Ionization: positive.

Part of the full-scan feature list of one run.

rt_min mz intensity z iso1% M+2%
15.31 449.262 3.1e1 - - -
15.31 676.666 2.9e1 - - -
15.31 554.182 1.8e1 - - -
15.31 371.105 5.4e1 - - -
15.31 618.594 3.8e1 - - -
15.31 559.125 3.3e1 - - -
15.31 583.212 2.8e1 - - -
15.31 540.201 2.3e1 - - -
15.31 569.187 2.1e1 - - -
15.31 928.259 1.3e1 - - -
15.32 223.991 4.5e1 - - -
15.32 568.570 3.9e1 - - -
15.32 660.642 3.4e1 - - -
15.32 523.513 2.3e1 - - -
15.32 617.563 1.6e1 - - -
15.32 313.904 1.6e1 - - -
15.32 521.219 1.5e1 - - -
15.33 550.530 5.7e1 - - -
15.33 593.575 2.9e1 - - -
15.33 615.258 2.1e1 - - -
15.33 570.494 1.6e1 - - -
15.33 158.984 1.3e1 - - -
15.34 536.522 5.9e1 - - -
15.34 552.557 5.3e1 - - -
15.34 592.579 5.3e1 - - -
15.34 534.508 5.1e1 - - -
15.34 624.644 4.1e1 - - -
15.34 453.791 2.8e1 - - -
15.34 521.484 2.0e1 - - -
15.35 582.583 4.8e1 - - -
15.35 548.526 4.4e1 - - -
15.35 644.613 3.3e1 - - -
15.35 543.202 3.2e1 - - -
15.35 658.626 2.3e1 - - -
15.36 616.584 3.8e1 - - -
15.36 634.617 3.7e1 - - -
15.36 549.515 3.1e1 - - -
15.36 577.550 2.9e1 - - -
15.36 702.673 2.4e1 - - -
15.36 102.506 1.3e1 - - -
15.37 526.528 4.8e1 - - -
15.37 602.572 3.8e1 - - -
15.37 551.531 3.0e1 - - -
15.37 547.494 2.4e1 - - -
15.37 523.251 2.2e1 - - -
15.37 927.259 2.0e1 - - -
15.37 608.604 5.6e1 - - -
15.37 145.956 5.5e1 - - -
15.37 186.983 5.5e1 - - -
15.37 510.505 5.1e1 - - -
15.37 136.022 1.9e1 - - -
15.38 622.629 5.4e1 - - -
15.38 660.633 3.8e1 - - -
15.38 467.286 3.6e1 - - -
15.38 630.595 3.6e1 - - -
15.38 513.521 1.7e1 - - -
15.39 539.202 5.0e1 - - -
15.39 525.522 3.3e1 - - -
15.39 591.264 2.1e1 - - -
15.39 686.664 2.0e1 - - -
15.39 692.715 2.0e1 - - -
15.39 494.800 1.7e1 - - -
15.39 598.636 1.5e1 - - -
15.40 223.989 4.5e1 - - -
15.40 142.988 3.2e1 - - -
15.40 639.136 2.9e1 - - -
15.41 538.535 7.0e1 1 50 -
15.41 590.563 4.9e1 - - -
15.41 496.481 4.4e1 - - -
15.41 588.554 4.1e1 - - -
15.41 534.501 3.5e1 - - -
15.41 492.466 2.1e1 - - -
15.41 519.485 1.7e1 - - -
15.41 689.683 1.4e1 - - -
15.42 550.531 7.1e1 - - -
15.42 317.288 3.1e1 - - -
15.42 672.628 2.6e1 - - -
15.42 700.677 2.2e1 - - -
15.42 661.644 2.0e1 - - -
15.42 502.439 1.9e1 - - -
15.42 708.729 1.5e1 - - -
15.42 456.457 1.3e1 - - -
15.42 540.218 1.3e1 - - -
15.42 457.343 1.2e1 - - -
15.42 580.587 5.9e1 - - -
15.42 526.536 5.3e1 - - -
15.42 335.303 4.1e1 - - -
15.42 466.433 1.9e1 - - -
15.42 521.489 1.9e1 - - -
15.43 338.349 3.1e1 - - -
15.43 114.017 2.3e1 - - -
15.43 541.556 2.0e1 - - -
15.43 714.707 1.6e1 - - -
15.44 662.662 3.9e1 - - -
15.44 666.673 2.1e1 - - -
15.44 604.410 1.6e1 - - -
15.44 167.992 1.3e1 - - -
15.45 582.596 4.3e1 - - -
15.45 650.650 3.7e1 - - -
15.45 535.517 2.5e1 - - -
15.45 635.634 2.3e1 - - -
15.45 544.497 1.8e1 - - -
15.46 580.572 5.8e1 - - -
15.46 596.616 4.3e1 - - -
15.46 138.981 3.3e1 - - -
15.46 518.479 2.2e1 - - -
15.47 142.994 3.9e1 - - -
15.47 605.578 3.2e1 - - -
15.47 549.524 2.9e1 - - -
15.47 406.345 1.6e1 - - -
15.48 576.549 6.1e1 1 58 -
15.48 622.619 4.6e1 - - -
15.48 631.608 3.3e1 - - -
15.48 532.489 3.2e1 - - -
15.48 678.656 2.4e1 - - -
15.48 286.910 2.3e1 - - -
15.48 103.959 2.1e1 - - -
15.48 167.985 1.7e1 - - -
15.48 454.445 1.3e1 - - -
15.48 574.529 4.5e1 - - -
15.48 646.630 4.5e1 - - -
15.48 534.510 4.5e1 - - -
15.48 638.651 4.1e1 - - -
15.48 602.572 4.0e1 - - -
15.48 702.680 2.6e1 - - -
15.48 667.687 1.8e1 - - -
15.48 714.702 1.6e1 - - -
15.48 124.966 1.3e1 - - -
15.49 526.528 4.6e1 - - -
15.49 632.608 4.5e1 - - -
15.49 662.650 4.3e1 - - -
15.49 100.961 2.7e1 - - -
15.49 244.890 2.3e1 - - -
15.49 114.015 2.0e1 - - -
15.49 504.453 1.9e1 - - -
15.49 509.496 1.9e1 - - -
15.50 566.557 6.5e1 - - -
15.50 510.500 5.6e1 - - -
15.50 604.582 4.9e1 - - -
15.50 560.519 4.2e1 - - -
15.50 633.613 3.6e1 - - -
15.50 621.601 3.2e1 - - -
15.50 401.286 1.8e1 - - -
15.50 102.510 1.2e1 - - -
15.51 536.518 7.3e1 - - -
15.51 334.314 7.0e1 - - -
15.51 622.637 5.8e1 - - -
15.51 465.268 5.2e1 - - -
15.51 620.616 5.2e1 - - -
15.51 554.568 4.4e1 - - -
15.51 245.884 4.3e1 - - -
15.51 563.526 3.8e1 - - -
15.51 142.991 3.4e1 - - -
15.51 498.502 3.0e1 - - -
15.51 658.626 2.9e1 - - -
15.51 656.600 2.4e1 - - -
15.51 449.277 2.3e1 - - -
15.51 533.491 1.8e1 - - -
15.51 117.959 1.7e1 - - -
15.51 643.601 1.6e1 - - -
15.51 531.257 1.3e1 - - -
15.52 144.982 6.9e1 - - -
15.52 608.614 5.4e1 - - -
15.52 603.562 2.9e1 - - -
15.52 556.486 1.9e1 - - -
15.52 746.750 1.3e1 - - -
15.52 466.263 1.3e1 - - -
15.53 567.568 3.6e1 - - -
15.53 560.508 3.6e1 - - -
15.53 485.287 3.1e1 - - -
15.53 623.625 3.0e1 - - -
15.53 734.727 2.2e1 - - -
15.53 647.611 2.1e1 - - -
15.53 493.455 1.3e1 - - -
15.53 634.621 5.2e1 - - -
15.53 496.486 4.6e1 - - -
15.53 646.634 3.9e1 - - -
15.53 591.568 3.9e1 - - -
15.53 586.534 3.5e1 - - -
15.53 692.700 2.9e1 - - -
15.53 720.730 2.0e1 - - -
15.53 927.245 1.7e1 - - -
15.53 528.540 1.6e1 - - -
15.54 616.577 4.7e1 - - -
15.54 551.533 3.8e1 - - -
15.54 642.592 3.7e1 - - -
15.54 686.653 2.6e1 - - -
15.54 601.547 2.3e1 - - -
15.55 649.636 3.2e1 - - -
15.55 575.531 2.5e1 - - -
15.55 506.478 2.2e1 - - -
15.55 311.255 1.8e1 - - -
15.56 524.517 6.4e1 - - -
15.56 144.985 6.3e1 - - -
15.56 588.547 5.2e1 - - -
15.56 223.986 4.3e1 - - -
15.56 245.886 3.7e1 - - -
15.56 672.642 2.9e1 - - -
15.56 549.523 2.3e1 - - -
15.56 542.452 1.8e1 - - -
